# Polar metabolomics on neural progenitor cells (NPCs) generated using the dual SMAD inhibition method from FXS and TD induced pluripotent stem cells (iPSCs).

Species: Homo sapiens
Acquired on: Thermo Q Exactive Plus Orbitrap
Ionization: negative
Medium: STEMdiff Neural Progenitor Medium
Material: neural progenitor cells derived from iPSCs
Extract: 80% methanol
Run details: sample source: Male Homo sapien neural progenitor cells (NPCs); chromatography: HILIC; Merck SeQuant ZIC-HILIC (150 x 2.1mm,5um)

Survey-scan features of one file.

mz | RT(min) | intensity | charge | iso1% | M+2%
197.057 | 14.19 | 1.3e5 | - | - | -
163.025 | 14.19 | 1.2e5 | - | - | -
258.921 | 14.21 | 2.0e5 | - | - | -
186.067 | 14.21 | 1.6e5 | - | - | -
140.034 | 14.21 | 1.1e5 | - | - | -
215.057 | 14.24 | 1.8e5 | - | - | -
78.958 | 14.26 | 9.2e5 | - | - | -
139.061 | 14.26 | 2.0e5 | - | - | -
85.039 | 14.26 | 1.8e5 | - | - | -
71.012 | 14.26 | 1.7e5 | - | - | -
151.070 | 14.26 | 1.7e5 | - | - | -
149.071 | 14.26 | 1.2e5 | - | - | -
104.024 | 14.28 | 5.2e5 | - | - | -
109.003 | 14.28 | 3.5e5 | - | - | -
124.014 | 14.28 | 3.1e5 | - | - | -
220.084 | 14.28 | 2.5e5 | - | - | -
85.003 | 14.28 | 2.1e5 | - | - | -
154.025 | 14.28 | 1.8e5 | - | - | -
87.019 | 14.28 | 1.4e5 | - | - | -
174.954 | 14.28 | 1.4e5 | - | - | -
84.044 | 14.28 | 1.1e5 | - | - | -
194.939 | 14.31 | 1.4e5 | - | - | -
103.039 | 14.31 | 1.3e5 | - | - | -
117.019 | 14.33 | 7.1e5 | - | - | -
230.105 | 14.33 | 4.4e5 | - | - | -
240.089 | 14.33 | 3.5e5 | - | - | -
230.068 | 14.33 | 3.5e5 | - | - | -
246.100 | 14.33 | 3.2e5 | - | - | -
220.084 | 14.33 | 2.5e5 | - | - | -
231.089 | 14.33 | 2.5e5 | - | - | -
282.112 | 14.33 | 2.3e5 | - | - | -
201.041 | 14.33 | 2.3e5 | - | - | -
243.089 | 14.33 | 1.5e5 | - | - | -
223.083 | 14.33 | 1.4e5 | - | - | -
269.080 | 14.33 | 1.4e5 | - | - | -
265.085 | 14.33 | 1.4e5 | 1 | 10 | -
252.090 | 14.33 | 1.3e5 | - | - | -
247.095 | 14.33 | 1.1e5 | - | - | -
298.914 | 14.36 | 1.2e5 | - | - | -
182.963 | 14.38 | 1.2e5 | - | - | -
111.007 | 14.40 | 1.2e5 | - | - | -
117.020 | 14.45 | 4.3e5 | - | - | -
143.045 | 14.45 | 1.6e5 | - | - | -
122.043 | 14.45 | 1.6e5 | - | - | -
134.054 | 14.45 | 1.4e5 | - | - | -
121.003 | 14.45 | 1.4e5 | - | - | -
174.030 | 14.45 | 1.3e5 | - | - | -
154.025 | 14.45 | 1.3e5 | - | - | -
166.025 | 14.45 | 1.3e5 | - | - | -
106.043 | 14.45 | 1.3e5 | - | - | -
136.961 | 14.48 | 1.4e5 | - | - | -
131.043 | 14.48 | 1.3e5 | - | - | -
148.014 | 14.48 | 1.3e5 | - | - | -
187.081 | 14.48 | 1.2e5 | - | - | -
96.019 | 14.48 | 1.1e5 | - | - | -
109.003 | 14.50 | 1.9e5 | - | - | -
133.013 | 14.55 | 1.7e5 | - | - | -
154.086 | 14.65 | 1.3e5 | - | - | -
117.020 | 14.74 | 5.4e5 | - | - | -
76.987 | 14.74 | 3.9e5 | - | - | -
108.027 | 14.74 | 1.2e5 | - | - | -
145.040 | 14.77 | 1.4e5 | - | - | -
181.051 | 14.77 | 1.2e5 | - | - | -
208.934 | 14.81 | 3.8e5 | - | - | -
182.046 | 14.84 | 2.5e5 | - | - | -
215.057 | 14.84 | 2.1e5 | - | - | -
188.046 | 14.84 | 2.0e5 | - | - | -
121.003 | 14.84 | 1.7e5 | - | - | -
186.041 | 14.84 | 1.7e5 | - | - | -
160.070 | 14.84 | 1.5e5 | - | - | -
219.052 | 14.84 | 1.5e5 | - | - | -
192.041 | 14.84 | 1.5e5 | - | - | -
188.939 | 14.84 | 1.5e5 | - | - | -
141.020 | 14.84 | 1.5e5 | - | - | -
195.088 | 14.84 | 1.4e5 | - | - | -
206.057 | 14.84 | 1.3e5 | - | - | -
179.093 | 14.84 | 1.2e5 | - | - | -
94.003 | 14.86 | 1.0e6 | - | - | -
117.020 | 14.86 | 6.8e5 | - | - | -
115.014 | 14.86 | 4.3e5 | - | - | -
118.003 | 14.86 | 3.6e5 | - | - | -
143.035 | 14.86 | 3.1e5 | - | - | -
155.035 | 14.86 | 2.6e5 | - | - | -
109.003 | 14.86 | 2.5e5 | - | - | -
146.046 | 14.86 | 2.2e5 | - | - | -
187.073 | 14.86 | 1.9e5 | - | - | -
195.052 | 14.86 | 1.8e5 | - | - | -
132.031 | 14.86 | 1.8e5 | - | - | -
197.083 | 14.86 | 1.6e5 | - | - | -
174.030 | 14.86 | 1.6e5 | - | - | -
151.070 | 14.86 | 1.5e5 | - | - | -
106.043 | 14.86 | 1.5e5 | - | - | -
188.082 | 14.86 | 1.4e5 | - | - | -
143.045 | 14.86 | 1.4e5 | - | - | -
165.066 | 14.86 | 1.4e5 | - | - | -
134.054 | 14.86 | 1.4e5 | - | - | -
171.030 | 14.86 | 1.3e5 | - | - | -
181.051 | 14.86 | 1.3e5 | - | - | -
165.030 | 14.86 | 1.2e5 | - | - | -
149.071 | 14.86 | 1.2e5 | - | - | -
